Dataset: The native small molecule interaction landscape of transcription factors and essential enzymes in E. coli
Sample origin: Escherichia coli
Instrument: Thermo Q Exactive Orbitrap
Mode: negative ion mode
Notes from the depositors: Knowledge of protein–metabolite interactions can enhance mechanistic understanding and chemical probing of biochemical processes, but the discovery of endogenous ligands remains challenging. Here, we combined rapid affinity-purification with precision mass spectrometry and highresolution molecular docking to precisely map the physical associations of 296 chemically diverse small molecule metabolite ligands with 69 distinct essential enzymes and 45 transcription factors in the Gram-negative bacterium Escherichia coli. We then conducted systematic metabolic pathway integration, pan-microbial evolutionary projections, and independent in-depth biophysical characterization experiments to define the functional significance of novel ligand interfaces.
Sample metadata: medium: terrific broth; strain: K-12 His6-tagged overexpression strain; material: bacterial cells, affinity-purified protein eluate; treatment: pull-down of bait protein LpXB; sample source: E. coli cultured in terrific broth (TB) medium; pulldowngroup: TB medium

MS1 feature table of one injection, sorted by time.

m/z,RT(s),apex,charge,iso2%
469.316,499,1.2e5,-,-
401.181,499,8.5e4,-,-
413.218,499,8.2e4,-,-
339.181,499,8.2e4,-,-
301.093,499,5.8e4,-,-
383.171,499,5.3e4,-,-
136.990,499,5.1e4,-,-
429.212,501,6.5e4,-,-
215.128,501,6.4e4,-,-
275.150,502,8.3e4,-,-
152.985,502,6.3e4,-,-
523.473,503,1.3e5,-,-
341.251,503,9.3e4,-,-
325.256,503,8.5e4,-,-
289.220,503,8.2e4,-,-
325.165,503,6.7e4,-,-
311.223,503,6.4e4,-,-
325.129,503,6.0e4,-,-
191.107,504,7.9e4,-,-
125.899,505,8.0e4,-,-
197.117,505,7.0e4,-,-
154.050,505,6.0e4,-,-
343.303,506,1.3e5,-,-
355.339,508,1.1e5,-,-
341.288,508,8.4e4,-,-
185.100,508,6.8e4,-,-
139.039,510,8.6e4,-,-
151.075,510,8.5e4,-,-
315.181,511,9.0e4,-,-
341.124,511,7.9e4,-,-
461.257,512,1.4e5,-,-
302.985,512,1.3e5,-,-
634.444,512,1.3e5,-,-
525.218,512,1.1e5,-,-
261.134,512,9.6e4,-,-
371.207,512,8.8e4,-,-
196.061,512,8.7e4,-,-
593.514,512,7.6e4,-,-
527.322,513,1.4e5,-,-
467.250,513,1.3e5,-,-
403.234,513,9.3e4,-,-
383.171,513,8.5e4,-,-
180.841,515,1.2e5,-,-
283.082,515,9.5e4,-,-
415.233,515,8.9e4,-,-
135.893,516,1.2e5,-,-
417.286,516,9.8e4,-,-
199.133,517,1.1e5,-,-
183.010,517,7.6e4,-,-
401.181,517,7.3e4,-,-
303.236,518,1.4e5,-,-
265.031,518,1.1e5,-,-
195.102,519,8.2e4,-,-
357.319,523,1.2e5,-,-
243.051,523,1.2e5,-,-
299.186,523,1.1e5,-,-
227.055,523,8.7e4,-,-
244.997,523,8.0e4,-,-
745.460,524,1.4e5,-,-
648.418,524,1.2e5,-,-
359.298,524,1.1e5,-,-
477.289,524,1.1e5,-,-
168.019,524,1.0e5,-,-
169.016,524,1.0e5,-,-
172.097,524,1.0e5,-,-
154.050,524,8.7e4,-,-
369.192,524,8.3e4,-,-
141.091,524,8.1e4,-,-
170.995,525,1.1e5,-,-
210.076,525,1.0e5,-,-
374.272,526,1.3e5,-,-
155.001,526,1.3e5,-,-
311.113,526,9.2e4,-,-
358.277,527,1.2e5,-,-
151.987,527,1.2e5,-,-
171.084,527,1.1e5,-,-
399.202,527,9.5e4,-,-
383.280,527,8.2e4,-,-
403.197,529,1.1e5,-,-
246.106,529,1.1e5,-,-
192.066,529,9.6e4,-,-
274.137,529,9.2e4,-,-
299.026,529,9.0e4,-,-
303.108,530,1.2e5,-,-
327.108,530,7.9e4,-,-
178.993,531,1.2e5,-,-
455.293,531,1.2e5,-,-
182.081,531,1.0e5,-,-
421.244,531,9.2e4,-,-
227.165,533,9.6e4,-,-
138.969,534,1.0e5,-,-
315.181,534,9.7e4,-,-
339.145,534,9.6e4,-,-
165.018,534,9.4e4,-,-
130.991,536,1.1e5,-,-
275.150,536,1.1e5,-,-
168.019,536,1.0e5,-,-
479.287,536,9.5e4,-,-
349.241,537,1.1e5,-,-
373.150,537,9.9e4,-,-
243.018,537,9.8e4,-,-
174.076,537,9.6e4,-,-
499.251,538,1.2e5,-,-
195.102,538,1.1e5,-,-
185.100,538,1.1e5,-,-
153.018,538,1.1e5,-,-
180.065,538,1.1e5,-,-
518.262,539,1.3e5,-,-
509.242,539,1.3e5,-,-
198.113,539,1.1e5,-,-
529.268,539,1.0e5,-,-
795.568,539,9.2e4,-,-
305.124,539,9.0e4,-,-
311.150,540,1.4e5,-,-
503.227,540,1.2e5,-,-
229.144,540,1.0e5,-,-
257.066,541,1.1e5,-,-
227.055,544,1.0e5,-,-
551.343,544,9.7e4,-,-
451.035,546,1.0e5,-,-
361.186,546,9.8e4,-,-
355.140,546,9.5e4,-,-
165.018,546,9.3e4,-,-
158.081,547,1.0e5,-,-
201.039,547,9.6e4,-,-
125.899,547,9.4e4,-,-
470.260,548,1.2e5,-,-
244.985,548,1.2e5,-,-
172.060,548,1.2e5,-,-
281.102,548,1.0e5,-,-
118.013,549,8.9e4,-,-
165.054,552,1.4e5,-,-
333.155,552,1.2e5,-,-
243.051,552,1.2e5,-,-
319.139,552,1.1e5,-,-
247.118,552,1.0e5,-,-
339.290,552,1.0e5,-,-
587.255,553,9.3e4,-,-
129.091,554,1.4e5,-,-
502.231,554,9.6e4,-,-
461.257,554,8.6e4,-,-
207.138,555,1.3e5,-,-
613.289,555,1.1e5,-,-
212.092,556,8.4e4,-,-
389.181,558,1.2e5,-,-
361.150,558,1.0e5,-,-
529.267,558,1.0e5,-,-
154.013,558,8.2e4,-,-
541.337,559,9.2e4,-,-
479.285,560,1.2e5,-,-
611.310,560,1.2e5,-,-
425.231,560,1.2e5,-,-
369.155,560,1.1e5,-,-
299.186,560,1.1e5,-,-
274.137,560,1.0e5,-,-
271.013,560,9.4e4,-,-
401.181,561,1.3e5,-,-
152.985,561,1.2e5,-,-
507.263,561,1.2e5,-,-
257.066,561,1.1e5,-,-
139.006,561,1.0e5,-,-
311.113,562,1.4e5,-,-
361.186,562,1.3e5,-,-
283.082,562,1.3e5,-,-
503.226,562,1.3e5,-,-
355.176,562,1.3e5,-,-
243.051,562,1.1e5,-,-
268.155,562,1.1e5,-,-
226.071,562,1.1e5,-,-
127.002,562,1.1e5,-,-
325.129,562,1.1e5,-,-
521.314,562,1.0e5,-,-
283.137,562,1.0e5,-,-
619.299,562,9.8e4,-,-
201.040,562,8.6e4,-,-
302.985,564,1.4e5,-,-
327.108,564,1.3e5,-,-
153.018,564,1.2e5,-,-
195.102,564,1.2e5,-,-
746.462,564,1.1e5,-,-
198.113,564,9.7e4,-,-
151.042,566,1.2e5,-,-
227.165,567,1.0e5,-,-
180.065,568,1.4e5,-,-
315.181,568,1.3e5,-,-
275.149,568,1.2e5,-,-
207.138,568,1.2e5,-,-
150.055,568,1.2e5,-,-
281.103,568,1.2e5,-,-
361.150,568,1.1e5,-,-
216.087,568,9.6e4,-,-
415.197,568,9.2e4,-,-
248.079,569,1.1e5,-,-
130.050,569,1.0e5,-,-
597.258,569,9.8e4,-,-
124.998,570,1.1e5,-,-
534.303,573,1.4e5,-,-
339.144,574,8.2e4,-,-
149.002,575,1.2e5,-,-
158.081,576,1.0e5,-,-
